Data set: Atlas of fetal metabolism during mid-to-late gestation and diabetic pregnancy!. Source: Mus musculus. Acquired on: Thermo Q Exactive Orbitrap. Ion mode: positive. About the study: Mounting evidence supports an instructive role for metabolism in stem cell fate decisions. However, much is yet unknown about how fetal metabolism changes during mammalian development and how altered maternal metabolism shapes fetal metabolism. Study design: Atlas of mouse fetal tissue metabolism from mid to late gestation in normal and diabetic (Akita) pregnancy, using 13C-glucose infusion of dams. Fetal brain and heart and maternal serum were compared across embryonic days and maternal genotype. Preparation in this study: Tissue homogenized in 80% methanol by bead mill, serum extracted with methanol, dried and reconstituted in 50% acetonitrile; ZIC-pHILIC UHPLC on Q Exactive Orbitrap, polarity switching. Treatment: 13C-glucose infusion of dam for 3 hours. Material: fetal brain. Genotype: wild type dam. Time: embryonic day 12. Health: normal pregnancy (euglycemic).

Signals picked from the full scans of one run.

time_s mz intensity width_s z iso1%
885 415.209 4.8e3 21 - -
885 150.026 4.8e3 50 - -
889 212.127 4.6e4 39 - -
889 223.954 1.9e4 288 - -
889 212.010 1.9e4 25 - -
889 221.023 5.7e3 233 - -
889 111.080 5.2e3 56 - -
889 354.283 4.8e3 32 - -
889 153.050 4.3e3 39 - -
893 434.890 2.2e4 25 - -
893 497.886 1.1e4 25 - -
893 417.864 9.2e3 21 - -
893 286.200 4.8e3 35 - -
893 342.169 4.7e3 25 - -
896 439.846 7.0e3 14 - -
900 209.068 2.3e4 257 - -
900 159.101 5.7e3 56 - -
900 279.092 4.5e3 46 - -
900 253.147 4.5e3 25 - -
903 239.963 1.1e4 291 - -
903 212.066 9.3e3 81 - -
903 306.180 4.1e3 25 - -
907 193.094 4.6e4 288 - -
907 382.199 5.9e3 49 - -
907 255.231 4.7e3 56 - -
907 292.907 4.6e3 46 - -
907 103.087 4.4e3 32 - -
907 227.163 4.2e3 18 - -
910 193.143 4.6e3 46 - -
913 120.102 8.6e3 198 - -
917 212.139 1.8e4 45 - -
917 251.054 5.9e3 144 - -
917 206.139 4.8e3 90 - -
917 104.059 4.4e3 70 - -
924 252.048 5.5e3 73 - -
924 122.096 5.3e3 97 - -
924 331.943 5.3e3 81 - -
928 432.885 7.7e3 202 - -
928 275.977 5.7e3 78 - -
928 88.058 5.2e3 35 - -
928 342.201 4.7e3 28 - -
931 100.024 5.3e3 53 - -
931 279.092 5.2e3 69 - -
931 78.956 4.9e3 18 - -
935 274.056 2.6e4 298 - -
935 212.179 2.4e4 25 - -
935 545.996 5.6e3 149 - -
935 153.050 4.9e3 97 - -
938 212.117 1.9e4 59 - -
938 218.182 5.9e3 121 - -
938 232.190 5.7e3 180 - -
938 154.086 5.7e3 168 - -
938 226.107 5.2e3 52 - -
938 276.053 5.2e3 38 - -
942 212.058 3.8e4 17 - -
942 335.156 5.4e3 38 - -
942 452.879 5.0e3 24 - -
945 195.973 6.8e3 237 - -
949 223.979 4.1e3 28 - -
952 106.972 5.6e3 120 - -
952 186.185 4.9e3 45 - -
952 286.200 4.3e3 28 - -
952 251.200 4.3e3 63 - -
956 141.050 5.1e4 334 1 13
956 202.068 1.2e4 264 - -
956 219.988 6.2e3 226 - -
956 103.087 5.9e3 21 - -
956 304.936 5.6e3 160 - -
956 240.997 5.6e3 181 - -
956 377.924 5.2e3 69 - -
959 373.944 8.2e3 192 - -
959 160.108 5.8e3 131 - -
959 445.163 5.4e3 31 - -
959 213.123 4.7e3 28 - -
959 198.148 4.6e3 48 - -
959 244.902 4.1e3 21 - -
963 212.072 1.7e4 24 - -
966 113.060 6.1e3 288 - -
966 232.117 5.1e3 55 - -
966 299.257 4.8e3 28 - -
966 88.058 4.5e3 28 - -
969 197.008 1.5e4 280 - -
969 157.085 8.3e3 342 - -
969 124.004 7.3e3 264 - -
969 110.060 5.4e3 146 - -
969 135.080 4.7e3 34 - -
973 212.176 3.7e4 24 - -
973 251.977 1.7e4 205 - -
973 157.028 1.1e4 451 - -
973 280.983 7.9e3 247 - -
973 136.946 6.6e3 274 - -
973 437.923 6.4e3 160 - -
973 223.979 5.6e3 68 - -
973 275.977 5.5e3 93 - -
976 137.983 3.6e4 311 - -
976 245.019 9.8e3 198 - -
976 370.981 9.0e3 199 - -
976 454.868 5.3e3 112 - -
976 284.987 5.2e3 52 - -
976 189.148 5.0e3 51 - -
